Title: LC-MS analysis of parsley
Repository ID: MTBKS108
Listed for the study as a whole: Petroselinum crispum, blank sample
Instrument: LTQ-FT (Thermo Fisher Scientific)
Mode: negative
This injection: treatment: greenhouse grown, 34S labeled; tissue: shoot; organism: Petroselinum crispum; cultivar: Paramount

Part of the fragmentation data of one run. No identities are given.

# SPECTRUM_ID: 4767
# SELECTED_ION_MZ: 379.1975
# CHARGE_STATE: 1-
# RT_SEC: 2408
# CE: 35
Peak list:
199.1577;9, 217.1850;100
343.3155;5, 361.2340;92

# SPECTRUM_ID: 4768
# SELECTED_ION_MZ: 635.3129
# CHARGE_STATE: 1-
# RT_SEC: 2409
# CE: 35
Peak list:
375.2878;7, 459.2989;39
473.1070;21, 503.1928;6
575.1697;8, 587.2551;18
589.2716;100, 591.2936;9
616.4465;8, 617.3448;20

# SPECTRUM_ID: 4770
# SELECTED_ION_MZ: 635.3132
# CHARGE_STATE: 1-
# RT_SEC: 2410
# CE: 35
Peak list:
375.2266;5, 459.2732;21
473.0878;22, 515.1675;7
575.1409;14, 587.0997;19
589.2142;100, 591.1697;12
616.5878;9, 617.3815;16

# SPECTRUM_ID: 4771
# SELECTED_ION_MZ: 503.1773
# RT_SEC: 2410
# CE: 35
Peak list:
175.0576;7, 299.0412;5
327.2273;20, 399.1697;31
417.2375;20, 443.2176;15
457.2072;30, 459.1835;21
473.1139;4, 485.2314;100

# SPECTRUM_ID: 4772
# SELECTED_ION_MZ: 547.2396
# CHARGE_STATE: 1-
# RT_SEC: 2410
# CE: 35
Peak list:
175.0545;21, 193.0283;11
415.2583;27, 429.1873;52
447.1749;21, 487.3226;42
499.2427;17, 503.0928;44
515.0706;31, 529.2638;100

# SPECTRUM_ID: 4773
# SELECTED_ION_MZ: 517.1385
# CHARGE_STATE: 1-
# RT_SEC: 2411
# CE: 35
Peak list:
167.1437;32, 189.0234;84
193.0530;31, 211.0689;94
223.1283;22, 249.1041;100
283.1933;54, 355.1418;18
417.2972;26, 473.2837;30

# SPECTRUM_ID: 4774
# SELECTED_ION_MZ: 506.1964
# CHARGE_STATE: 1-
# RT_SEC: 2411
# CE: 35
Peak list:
156.9498;23, 173.1183;23
174.9185;65, 193.0335;16
215.0849;19, 235.0150;17
445.2868;98, 446.2755;37
487.2423;100, 488.2544;58

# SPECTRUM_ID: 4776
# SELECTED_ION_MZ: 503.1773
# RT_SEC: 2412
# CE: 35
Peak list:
156.9815;8, 160.8597;8
175.0763;12, 327.2025;20
399.2520;32, 417.1533;24
443.1477;29, 457.1565;21
459.1769;28, 485.2408;100

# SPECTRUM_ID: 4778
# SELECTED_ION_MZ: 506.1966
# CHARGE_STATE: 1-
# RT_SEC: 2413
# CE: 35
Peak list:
156.9010;22, 172.9847;34
174.9957;50, 193.0383;23
387.3505;19, 388.3609;14
445.3134;61, 446.3547;75
487.2491;50, 488.2974;100

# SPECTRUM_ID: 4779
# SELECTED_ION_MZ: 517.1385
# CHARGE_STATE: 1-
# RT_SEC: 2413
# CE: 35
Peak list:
167.1028;22, 189.1158;73
192.9703;23, 205.1949;36
210.9932;92, 223.1420;15
249.0963;100, 267.1855;17
283.0170;38, 417.2080;24

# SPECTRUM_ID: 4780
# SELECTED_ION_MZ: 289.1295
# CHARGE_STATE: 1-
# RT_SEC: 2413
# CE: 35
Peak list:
170.9587;9, 199.1411;13
200.8951;23, 231.1678;14
243.1107;11, 245.2049;85
258.9904;28, 261.1429;24
271.1223;100, 274.3147;10

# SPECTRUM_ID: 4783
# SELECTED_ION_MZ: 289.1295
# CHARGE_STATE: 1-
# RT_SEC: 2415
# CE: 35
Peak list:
122.9463;12, 124.9210;30
200.9231;59, 203.2104;24
204.9907;17, 244.9908;20
253.3101;20, 261.0730;29
271.0988;100, 274.1541;12

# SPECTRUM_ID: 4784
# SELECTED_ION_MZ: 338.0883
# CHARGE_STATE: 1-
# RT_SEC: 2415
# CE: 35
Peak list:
101.0567;8, 113.0259;10
118.8948;12, 131.9451;32
143.0419;8, 179.0154;17
223.0890;100, 276.1003;20
294.1844;46, 320.1766;6

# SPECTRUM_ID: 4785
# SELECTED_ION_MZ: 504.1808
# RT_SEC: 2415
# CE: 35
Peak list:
157.0293;10, 175.0344;16
298.9824;16, 327.1799;40
399.2211;18, 417.1866;22
443.1397;30, 459.2221;16
485.1728;100, 486.1935;34

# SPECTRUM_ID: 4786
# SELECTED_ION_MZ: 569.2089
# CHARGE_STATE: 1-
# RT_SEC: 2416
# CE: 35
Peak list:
509.3646;3, 523.2710;3
525.2275;100, 551.2032;3

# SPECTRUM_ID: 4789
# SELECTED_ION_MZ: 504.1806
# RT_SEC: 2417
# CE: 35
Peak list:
175.0174;26, 299.1262;32
327.2448;27, 399.2731;19
418.2327;17, 443.1861;16
444.1869;24, 460.1723;16
485.2445;46, 486.1836;100

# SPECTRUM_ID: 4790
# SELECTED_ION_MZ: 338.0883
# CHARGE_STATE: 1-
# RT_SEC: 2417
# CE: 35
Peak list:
100.9956;8, 113.0417;9
119.0359;9, 132.0372;32
143.0227;8, 179.0281;9
223.0829;100, 276.1755;16
294.1648;45, 319.9930;9

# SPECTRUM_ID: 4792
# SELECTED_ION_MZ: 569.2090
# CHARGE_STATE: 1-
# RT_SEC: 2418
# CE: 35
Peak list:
393.3737;2, 509.4166;2
523.0803;4, 525.2435;100
551.3225;7

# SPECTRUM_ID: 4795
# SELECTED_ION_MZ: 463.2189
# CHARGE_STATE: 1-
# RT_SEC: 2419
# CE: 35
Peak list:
143.0474;6, 148.9469;7
161.0780;43, 178.9238;6
190.9892;9, 233.0479;11
293.1244;13, 330.2180;5
331.2681;100, 445.3059;6

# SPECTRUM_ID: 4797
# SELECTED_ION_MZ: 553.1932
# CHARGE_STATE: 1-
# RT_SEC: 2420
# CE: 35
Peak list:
192.9431;3, 327.2434;13
374.9960;100, 389.1580;3
390.3497;3, 413.2154;6
414.1832;12, 415.2421;4
506.9969;3, 534.2725;3

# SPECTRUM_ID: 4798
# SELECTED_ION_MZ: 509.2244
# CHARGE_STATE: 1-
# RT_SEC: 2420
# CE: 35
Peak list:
175.1106;9, 333.3688;8
334.2783;32, 338.2247;8
348.2911;19, 430.3575;16
450.2387;52, 463.6670;14
464.3524;100, 492.2794;79

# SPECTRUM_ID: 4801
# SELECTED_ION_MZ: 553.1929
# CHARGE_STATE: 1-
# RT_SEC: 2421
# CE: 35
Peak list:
327.2299;16, 375.1170;100
389.0510;4, 390.2150;3
391.2729;3, 413.2064;3
414.3019;7, 415.2388;3
506.4796;2

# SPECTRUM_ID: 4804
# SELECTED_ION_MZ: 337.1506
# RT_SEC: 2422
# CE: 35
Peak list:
100.9941;41, 112.9784;100
119.0353;98, 130.9798;34
143.0080;49, 157.0784;8
160.9872;37, 175.1032;35
178.9765;40, 249.2809;9

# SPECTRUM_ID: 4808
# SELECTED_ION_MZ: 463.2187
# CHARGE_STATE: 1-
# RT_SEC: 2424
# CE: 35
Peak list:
143.0325;6, 148.9342;17
160.9459;45, 162.0400;23
179.0419;9, 191.1100;11
233.0266;12, 234.1068;11
331.2652;77, 332.2309;100

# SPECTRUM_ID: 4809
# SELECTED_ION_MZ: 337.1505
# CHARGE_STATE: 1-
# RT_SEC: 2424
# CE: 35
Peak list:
101.0183;37, 112.9891;94
118.9909;100, 130.9648;32
143.0264;76, 148.9748;8
160.9578;20, 175.1966;26
178.8928;50, 322.3127;11

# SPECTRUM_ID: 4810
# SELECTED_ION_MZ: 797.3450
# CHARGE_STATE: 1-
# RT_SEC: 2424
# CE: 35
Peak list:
288.9556;6, 333.2362;20
463.3550;61, 617.2571;8
621.2524;6, 635.2267;8
676.6627;6, 709.0704;29
753.2623;100, 779.1511;19

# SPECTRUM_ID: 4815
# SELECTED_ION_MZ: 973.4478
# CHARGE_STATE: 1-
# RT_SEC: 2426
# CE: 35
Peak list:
353.2869;63, 423.8762;30
511.2497;37, 557.1789;37
617.3102;55, 765.7808;60
811.7206;53, 886.5621;37
929.2133;86, 955.2465;100

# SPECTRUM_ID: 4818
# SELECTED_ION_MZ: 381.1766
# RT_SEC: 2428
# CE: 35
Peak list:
161.0466;10, 177.1068;19
233.1201;2, 249.1727;100
363.1653;2

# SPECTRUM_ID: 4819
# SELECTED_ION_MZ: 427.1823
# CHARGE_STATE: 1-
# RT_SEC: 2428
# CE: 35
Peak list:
203.0989;6, 294.9433;20
304.9451;3, 371.1705;3
381.2753;100, 383.3213;18
396.1917;3, 408.4867;15

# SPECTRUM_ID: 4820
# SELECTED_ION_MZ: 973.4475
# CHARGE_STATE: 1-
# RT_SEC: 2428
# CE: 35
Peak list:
451.7648;82, 639.3300;49
777.2191;22, 797.1265;89
929.5605;22, 943.6828;100
955.5855;55
